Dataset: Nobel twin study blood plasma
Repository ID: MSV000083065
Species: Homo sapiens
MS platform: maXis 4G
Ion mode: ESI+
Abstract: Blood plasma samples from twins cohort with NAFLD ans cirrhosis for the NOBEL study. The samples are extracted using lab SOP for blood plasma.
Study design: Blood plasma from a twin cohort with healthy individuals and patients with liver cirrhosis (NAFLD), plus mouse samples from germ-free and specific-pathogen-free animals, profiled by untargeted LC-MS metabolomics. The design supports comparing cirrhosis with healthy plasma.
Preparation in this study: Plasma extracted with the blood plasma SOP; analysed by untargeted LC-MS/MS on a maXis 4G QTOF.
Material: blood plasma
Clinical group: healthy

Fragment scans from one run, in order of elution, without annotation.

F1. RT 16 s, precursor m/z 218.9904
80.933:44 82.931:100 85.015:21 90.961:70 104.089:25 117.010:11 144.079:10 147.089:9 160.009:46 160.043:8 162.025:91 178.018:10 185.012:11 211.956:12

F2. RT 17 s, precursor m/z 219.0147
80.943:24 82.940:100 84.072:9 90.968:45 91.978:24 108.980:10 150.924:10 150.960:9 159.025:15 160.027:51 161.009:13 162.038:58 186.056:12 202.045:12

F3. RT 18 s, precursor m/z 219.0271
84.082:28 85.029:32 90.058:52 114.044:30 129.104:26 132.989:31 141.089:35 144.100:38 159.054:74 159.064:79 161.023:35 162.051:100 177.051:31 219.028:43

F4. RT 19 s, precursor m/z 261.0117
80.948:100 82.945:20 135.004:3 143.036:2 203.054:66 216.120:3 221.062:2

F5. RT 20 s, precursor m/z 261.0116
80.948:90 82.945:19 84.033:2 86.099:5 118.085:6 132.101:5 135.003:22 136.006:3 140.036:3 143.031:3 203.054:100 221.062:5 234.139:2 244.118:4

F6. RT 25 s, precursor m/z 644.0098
135.002:20 149.018:5 162.048:6 164.920:13 169.068:5 176.068:24 203.055:52 226.047:9 234.987:6 298.852:5 385.923:6 436.849:5 530.821:6 644.012:100

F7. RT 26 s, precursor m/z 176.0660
83.019:4 84.022:5 92.897:4 116.071:8 118.088:5 128.988:7 130.092:8 130.998:5 149.939:4 151.938:4 157.074:4 159.074:8 161.014:5 176.066:100

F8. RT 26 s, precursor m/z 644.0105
135.002:12 154.083:17 162.049:7 164.921:16 176.067:19 203.055:29 226.045:23 248.087:7 250.953:10 270.906:8 288.161:7 290.944:7 332.048:8 644.011:100

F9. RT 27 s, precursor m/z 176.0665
83.025:6 84.961:8 112.086:7 113.072:14 116.073:24 118.973:5 133.035:5 159.072:36 160.083:5 164.034:6 165.004:6 167.004:5 167.955:6 176.067:100

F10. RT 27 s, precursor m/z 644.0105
80.948:14 96.921:12 112.894:10 135.002:14 164.923:26 176.069:9 203.055:71 204.062:9 226.040:18 249.061:10 292.939:10 307.855:8 410.925:9 644.010:100

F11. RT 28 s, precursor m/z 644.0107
164.921:31 166.915:15 176.068:27 203.051:46 222.883:16 226.046:18 235.982:11 249.061:12 280.839:21 292.954:11 360.834:11 464.999:10 523.105:10 644.012:100

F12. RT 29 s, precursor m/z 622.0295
149.012:5 164.921:4 203.055:9 210.049:5 226.045:4 245.927:5 274.945:3 285.953:4 287.949:3 393.972:4 475.995:4 540.007:12 558.012:3 622.027:100

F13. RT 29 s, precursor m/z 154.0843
110.071:22 129.043:11 154.082:100

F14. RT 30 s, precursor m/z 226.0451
96.913:12 104.992:40 120.081:61 144.960:10 155.104:15 159.972:14 164.923:43 166.086:30 166.925:15 182.053:13 209.055:15 211.056:15 212.156:12 226.045:100

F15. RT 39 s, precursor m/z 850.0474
176.029:6 203.054:16 209.955:5 227.928:14 228.911:6 232.920:8 243.064:6 248.914:8 249.067:9 299.926:9 316.133:8 328.977:6 808.000:100 809.009:17

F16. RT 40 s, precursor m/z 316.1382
81.033:11 121.101:13 123.115:13 135.004:16 143.031:35 151.966:12 156.811:14 179.019:11 181.020:12 200.012:14 203.052:15 236.133:17 280.110:13 316.135:100

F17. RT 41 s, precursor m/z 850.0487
132.025:4 203.054:8 227.923:5 248.918:6 287.999:7 436.947:7 451.961:6 525.875:5 635.964:5 675.976:15 678.958:4 808.001:100 809.003:18 850.055:10

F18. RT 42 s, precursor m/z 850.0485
175.991:5 203.050:11 227.084:5 249.057:7 249.936:4 254.972:4 319.935:9 349.915:5 515.837:4 564.433:4 675.983:4 807.998:100 808.999:18 810.010:4

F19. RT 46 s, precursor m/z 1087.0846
120.080:14 166.084:11 185.947:5 203.060:4 210.054:6 453.940:5 565.961:8 677.980:5 678.971:4 789.990:6 922.012:100 923.013:9 924.034:4 944.003:4

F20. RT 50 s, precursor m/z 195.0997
88.953:20 107.953:16 123.038:19 130.963:16 135.047:16 137.098:22 140.028:17 148.976:15 149.010:16 149.138:20 153.061:18 166.990:22 169.083:18 195.098:100

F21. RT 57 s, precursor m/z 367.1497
117.057:19 118.067:24 132.084:19 136.056:19 146.060:41 156.081:32 158.976:20 164.968:17 184.074:18 188.070:100 202.907:17 205.095:37 332.102:29 367.154:20

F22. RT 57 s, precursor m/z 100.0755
96.534:6 100.076:100

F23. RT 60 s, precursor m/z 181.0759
84.957:13 95.975:13 97.969:52 102.970:12 113.963:36 115.978:18 118.941:13 123.042:15 124.046:37 141.960:100 159.970:61 165.054:24 167.060:12 181.074:72

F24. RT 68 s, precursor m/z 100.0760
99.082:14 100.075:100 100.121:5

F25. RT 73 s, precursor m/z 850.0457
216.956:8 227.080:7 269.131:4 344.940:5 355.949:5 543.962:5 622.064:5 675.980:12 695.991:4 742.347:4 808.004:100 809.007:30 809.989:6 850.057:13

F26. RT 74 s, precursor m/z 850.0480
182.965:11 205.097:8 249.932:11 287.996:8 299.929:14 497.554:9 563.980:12 572.009:8 675.970:10 808.006:100 808.947:11 809.000:18 810.016:12 850.044:26

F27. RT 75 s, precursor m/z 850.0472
155.987:7 183.955:7 185.943:8 245.934:9 247.934:16 297.909:7 320.918:9 422.155:7 565.983:7 675.968:8 808.006:100 808.914:7 808.998:13 810.055:7

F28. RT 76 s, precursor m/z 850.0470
205.095:6 208.929:6 227.081:9 237.966:7 245.945:8 299.921:6 434.996:6 543.954:6 624.091:7 675.979:9 680.679:7 808.003:100 809.017:15 850.046:20

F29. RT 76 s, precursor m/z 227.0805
84.961:7 97.102:10 120.082:55 121.084:15 141.947:8 143.961:9 156.995:7 159.971:9 161.968:8 166.087:100 198.946:14 204.903:8 207.011:9 212.986:7

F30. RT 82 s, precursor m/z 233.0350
84.960:100 116.964:14 125.988:16 136.088:9 144.957:17 155.103:12 159.945:15 162.971:18 163.030:16 164.981:10 173.082:11 190.986:10 192.962:15 223.051:10

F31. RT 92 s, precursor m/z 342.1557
110.071:100 121.101:14 142.062:11 155.053:14 159.094:18 169.073:13 205.099:41 221.017:14 245.042:14 275.063:16 283.135:20 324.148:19 331.213:12 338.783:13

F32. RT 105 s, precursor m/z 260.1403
83.061:39 85.072:8 86.099:24 111.056:34 132.086:9 149.079:8 201.003:8 203.021:8 215.052:10 217.099:9 228.049:7 244.127:8 251.041:11 260.139:100

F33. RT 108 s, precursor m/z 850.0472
210.915:5 227.077:5 245.941:5 248.915:8 251.021:5 267.920:4 282.987:5 425.517:6 428.808:5 436.058:5 648.598:4 807.998:100 809.000:13 850.039:22

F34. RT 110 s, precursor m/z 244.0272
85.029:100 86.964:36 114.066:100 116.971:38 140.964:44 148.990:42 154.024:37 157.071:43 182.123:37 185.070:35 187.097:99 188.073:49 242.098:50 244.030:52

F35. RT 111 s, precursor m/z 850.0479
188.074:9 205.098:10 208.846:6 307.881:7 400.034:6 463.119:8 583.976:9 655.983:6 675.980:13 790.080:6 807.899:6 808.001:100 809.014:12 850.056:10

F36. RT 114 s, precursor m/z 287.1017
98.988:16 116.999:13 131.017:14 132.103:10 143.053:12 143.078:9 146.059:13 169.060:14 227.135:11 230.229:11 258.254:14 264.872:10 270.069:13 287.103:100

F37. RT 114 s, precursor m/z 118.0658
76.933:2 90.048:2 91.053:13 97.029:2 100.074:3 108.033:2 118.065:100

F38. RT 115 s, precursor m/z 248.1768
78.094:5 99.091:100 100.094:5 102.975:5 142.020:5 148.058:4 183.025:6 184.994:5 188.071:7 201.007:5 201.120:13 221.067:4 231.044:6 248.177:95

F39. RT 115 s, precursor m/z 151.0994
83.973:11 89.064:6 91.039:7 101.019:7 119.021:9 121.091:8 122.013:7 136.075:88 137.031:6 137.078:5 146.035:11 151.100:100

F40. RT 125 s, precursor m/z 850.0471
175.035:5 230.929:6 236.961:5 297.944:5 320.918:5 327.019:5 543.967:5 655.976:8 675.976:10 807.917:5 807.998:100 809.010:12 809.995:5 850.041:16

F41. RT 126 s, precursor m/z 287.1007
111.079:9 123.054:11 130.965:9 148.963:13 193.046:8 224.864:8 232.051:9 240.006:12 243.125:9 244.028:11 253.161:8 270.077:8 285.183:8 287.098:100

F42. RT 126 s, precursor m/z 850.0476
175.033:22 175.989:11 227.924:10 245.935:13 316.979:11 320.986:10 393.392:11 421.703:11 540.108:9 647.011:10 675.990:10 704.778:10 808.003:100 808.997:20

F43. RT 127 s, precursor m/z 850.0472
132.998:5 164.957:7 203.051:5 207.002:6 245.928:6 319.936:5 492.047:6 512.439:6 543.969:7 626.007:7 675.980:11 808.002:100 809.006:19 850.047:20

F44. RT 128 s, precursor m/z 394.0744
144.980:17 166.094:14 217.030:17 218.044:69 219.047:23 220.048:14 255.115:21 265.025:14 279.023:13 303.190:14 310.040:21 371.947:14 376.090:15 394.080:100

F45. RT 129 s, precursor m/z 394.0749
133.054:16 143.015:15 180.907:11 196.104:10 200.025:12 218.042:82 240.045:14 267.960:15 273.053:11 290.088:16 310.087:12 327.092:12 329.199:15 394.078:100

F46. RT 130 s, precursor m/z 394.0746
171.115:15 179.979:19 218.044:100 224.024:17 233.162:16 236.037:31 239.152:19 247.116:19 251.052:22 293.080:22 310.059:19 355.196:18 366.083:17 394.073:90

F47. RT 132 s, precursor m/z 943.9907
168.071:22 175.035:15 204.053:16 243.112:20 339.981:18 395.995:15 437.104:20 558.003:17 572.429:18 675.698:18 689.339:18 726.810:15 781.018:15 943.997:100

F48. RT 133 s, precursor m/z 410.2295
128.095:8 141.103:31 142.106:13 153.084:9 223.050:7 248.178:66 290.024:8 290.187:100 291.196:8 374.068:8 374.212:17 385.364:8 392.224:15 410.230:84

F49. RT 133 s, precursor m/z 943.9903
248.182:19 309.087:24 329.922:12 461.429:12 504.942:13 515.708:19 564.217:16 635.500:13 661.017:12 758.061:12 765.354:13 778.827:15 942.424:16 943.990:100

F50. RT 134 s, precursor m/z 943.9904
87.052:12 186.127:10 248.171:21 270.154:10 372.929:10 381.957:10 402.066:14 472.999:11 507.102:10 509.570:12 684.911:11 774.029:10 829.829:14 943.997:100

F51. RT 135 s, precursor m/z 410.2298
97.075:12 141.102:26 147.072:8 159.064:8 225.122:10 248.175:16 276.135:7 290.187:64 291.189:13 374.210:26 375.212:8 392.222:10 393.234:7 410.230:100

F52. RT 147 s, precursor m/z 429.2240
113.113:9 155.117:7 172.958:10 184.077:7 193.056:8 248.141:10 264.143:7 267.168:11 268.164:8 279.157:8 305.176:11 309.178:33 310.178:17 429.228:100

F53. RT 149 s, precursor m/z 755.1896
223.896:11 259.076:100 276.059:12 277.093:26 281.081:17 287.101:16 303.062:11 339.087:14 497.415:11 509.081:15 567.179:36 708.102:11 708.358:13 755.188:20

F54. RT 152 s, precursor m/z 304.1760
85.029:50 101.023:6 130.050:5 131.075:5 148.984:7 159.066:8 182.024:5 199.028:9 203.058:33 242.999:7 262.173:7 281.080:5 299.015:5 304.178:100

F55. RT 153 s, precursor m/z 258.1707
85.029:78 115.080:14 123.118:30 140.070:17 145.046:14 156.100:14 161.047:13 167.068:14 176.983:13 181.023:17 183.987:18 239.127:16 256.252:16 258.169:100

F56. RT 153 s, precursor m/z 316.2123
81.073:3 84.082:3 102.092:44 123.116:7 128.103:2 155.015:3 171.100:12 184.162:3 242.108:2 243.151:2 259.119:2 275.995:2 297.251:2 316.216:100

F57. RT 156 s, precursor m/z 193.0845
99.003:23 108.988:27 109.051:28 118.940:17 121.104:21 138.070:80 146.058:21 148.072:36 150.007:17 157.016:25 157.084:18 161.080:25 166.976:18 193.085:100

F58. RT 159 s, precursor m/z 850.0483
181.019:6 232.990:11 233.992:5 236.962:7 319.936:5 421.003:14 431.945:8 438.032:6 442.992:8 473.997:8 675.993:8 807.997:100 809.006:11 850.044:8

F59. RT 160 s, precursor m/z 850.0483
212.920:9 232.984:34 234.965:7 236.966:6 285.975:6 299.920:8 319.941:6 339.955:6 368.977:9 438.026:6 442.979:7 807.999:100 809.004:25 850.045:10

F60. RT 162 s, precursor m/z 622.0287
186.963:5 191.956:5 225.929:6 232.987:6 245.938:6 248.915:5 295.163:7 331.961:5 349.965:5 444.248:23 445.256:13 539.997:14 620.279:48 622.029:100

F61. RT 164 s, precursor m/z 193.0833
80.991:47 99.102:37 99.985:40 116.993:37 121.032:51 128.988:43 135.043:97 138.065:100 141.067:41 146.062:89 148.078:62 148.994:40 181.077:50 193.081:66

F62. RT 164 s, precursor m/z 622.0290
165.061:3 232.925:3 245.935:4 295.169:7 329.956:3 331.949:3 349.964:3 444.250:25 445.247:3 455.946:3 477.997:5 540.008:5 620.280:51 622.029:100

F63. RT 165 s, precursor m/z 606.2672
113.108:9 120.083:11 130.108:8 135.100:8 189.103:9 266.167:11 281.151:12 349.011:7 373.896:8 412.219:8 430.237:100 431.241:20 486.555:8 606.268:55

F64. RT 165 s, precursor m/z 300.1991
81.071:37 84.082:17 102.090:24 123.117:57 143.094:52 145.049:28 156.098:25 159.067:27 193.140:91 202.109:83 216.129:45 250.154:71 257.056:17 300.199:100

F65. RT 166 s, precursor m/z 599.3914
103.094:20 168.045:23 176.057:22 184.178:20 216.124:45 219.133:24 230.034:24 302.068:30 325.160:22 373.914:20 385.274:25 525.341:19 590.819:23 599.382:100

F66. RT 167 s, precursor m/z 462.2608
113.107:15 137.060:10 143.030:11 150.971:13 164.072:9 198.053:10 203.994:10 211.065:9 237.884:11 277.917:9 279.175:30 280.170:20 326.054:11 462.262:100

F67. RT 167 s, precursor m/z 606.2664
125.014:5 165.056:6 249.121:13 265.158:27 281.154:9 292.139:4 319.058:4 412.224:23 413.220:10 430.235:77 431.239:29 432.243:6 604.310:5 606.268:100

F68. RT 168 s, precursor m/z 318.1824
87.043:9 132.083:9 134.094:8 140.073:9 143.079:8 156.088:11 157.111:8 171.113:23 230.060:9 242.187:8 243.144:11 244.140:10 280.031:8 318.182:100

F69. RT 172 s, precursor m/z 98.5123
77.999:18 87.004:91 95.984:14 96.010:100 97.009:12

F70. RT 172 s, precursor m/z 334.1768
128.070:4 169.099:15 170.057:4 196.076:4 213.084:16 219.092:10 220.102:11 221.107:20 265.098:100 266.104:41 293.092:46 306.182:13 316.168:22 334.178:22

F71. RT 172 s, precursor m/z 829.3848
83.023:19 110.073:20 159.085:24 187.085:15 226.115:14 296.154:34 316.134:14 324.149:36 336.174:12 435.176:13 503.989:13 635.439:12 657.544:14 829.383:100

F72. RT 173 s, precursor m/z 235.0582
84.966:11 95.020:14 147.001:9 163.981:7 173.909:9 174.970:8 187.033:12 187.089:12 190.926:9 198.916:9 207.945:8 209.032:9 211.017:10 235.059:100

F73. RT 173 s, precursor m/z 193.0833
99.002:21 107.047:22 108.053:22 118.064:21 120.080:44 127.002:18 134.973:18 135.046:54 144.025:36 145.955:21 150.009:19 157.083:18 187.026:18 193.085:100

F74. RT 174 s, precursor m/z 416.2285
110.071:21 116.987:13 123.118:23 132.101:24 145.049:26 202.101:28 216.123:29 224.126:13 227.057:13 237.023:12 238.109:12 324.151:19 358.819:16 416.227:100

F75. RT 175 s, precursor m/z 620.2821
155.117:5 227.921:2 267.935:2 295.167:11 296.172:3 331.948:3 393.965:2 444.249:35 445.255:7 471.187:2 475.993:2 477.990:2 540.005:3 620.285:100

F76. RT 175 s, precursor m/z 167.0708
84.960:53 94.079:16 95.050:18 123.018:15 125.985:34 130.030:18 139.031:14 143.995:38 144.026:100 149.042:14 149.062:34 153.032:38 156.038:13 162.008:13

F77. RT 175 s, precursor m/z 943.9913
198.035:19 227.108:20 271.978:21 308.982:17 378.981:17 397.979:18 441.933:26 636.424:23 666.401:21 680.187:17 680.712:17 706.695:17 906.095:19 944.001:100

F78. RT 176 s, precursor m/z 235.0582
97.030:6 108.089:5 113.971:5 120.042:4 138.042:5 143.004:6 155.001:5 164.908:6 191.019:3 214.005:7 217.057:4 217.141:5 219.126:4 235.056:100

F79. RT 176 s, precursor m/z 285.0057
117.058:16 143.074:30 144.047:10 145.059:8 197.974:9 207.975:11 223.971:16 224.971:10 225.969:37 238.996:13 249.971:8 265.977:36 266.990:18 267.982:100

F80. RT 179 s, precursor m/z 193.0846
99.004:87 118.063:100 132.002:72 134.099:51 134.920:81 138.063:79 148.079:98 151.115:79 164.168:85 169.023:70 180.057:85 190.051:85

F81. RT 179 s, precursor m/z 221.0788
84.961:11 95.051:11 118.946:9 119.026:13 130.977:8 148.075:9 160.072:9 161.133:13 190.998:9 195.975:10 201.006:9 202.005:11 204.055:11 221.079:100

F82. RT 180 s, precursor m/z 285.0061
117.056:23 118.065:11 143.072:47 158.086:10 202.110:10 211.988:10 222.979:13 223.973:31 225.970:66 265.979:35 266.988:10 267.979:100 268.988:11 285.005:13

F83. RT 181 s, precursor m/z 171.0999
83.050:11 84.961:7 85.104:7 91.057:8 97.066:7 109.100:8 111.082:7 113.964:8 121.032:10 135.082:8 147.065:7 153.031:9 153.085:9 171.101:100

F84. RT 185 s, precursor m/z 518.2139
120.082:16 125.017:15 149.068:21 180.049:12 198.056:27 241.036:15 251.119:83 252.129:15 324.169:56 325.170:12 341.999:12 342.181:44 343.189:23 518.211:100

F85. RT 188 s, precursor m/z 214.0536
109.068:16 121.064:33 123.044:89 125.986:17 143.999:17 149.061:77 150.064:29 153.056:19 166.089:18 167.073:100 196.040:45 197.047:24 198.056:20 214.051:61

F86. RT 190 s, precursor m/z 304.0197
113.013:5 113.109:5 130.974:5 136.022:98 137.027:10 141.011:41 143.009:5 169.007:44 170.010:9 171.004:9 187.019:5 195.098:11 263.046:6 304.021:100

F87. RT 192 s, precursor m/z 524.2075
113.106:6 155.118:5 177.053:3 205.133:3 240.124:4 279.167:4 280.173:3 295.166:11 296.176:3 444.253:100 445.255:26 446.265:7 507.500:10 524.206:26

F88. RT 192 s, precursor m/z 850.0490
243.947:6 245.941:12 393.819:6 411.958:5 430.264:6 558.419:5 585.000:6 647.201:6 658.739:6 807.997:100 808.328:6 808.996:17 846.462:7 850.046:10

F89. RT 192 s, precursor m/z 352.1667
120.080:100 121.084:8 146.060:14 152.074:6 159.089:5 188.070:57 189.074:11 201.104:4 205.040:5 205.098:73 206.102:5 236.104:4 250.154:5 352.169:96

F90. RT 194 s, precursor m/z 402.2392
100.076:5 111.090:2 122.039:1 129.102:1 131.051:2 134.098:9 163.084:1 198.115:4 205.135:12 206.137:2 224.130:31 225.129:3 253.154:4 402.240:100

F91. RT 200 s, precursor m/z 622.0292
212.915:4 227.924:4 243.937:4 245.938:10 247.932:4 264.141:4 269.931:4 289.946:5 426.236:5 444.245:12 477.985:6 539.999:5 620.277:27 622.029:100
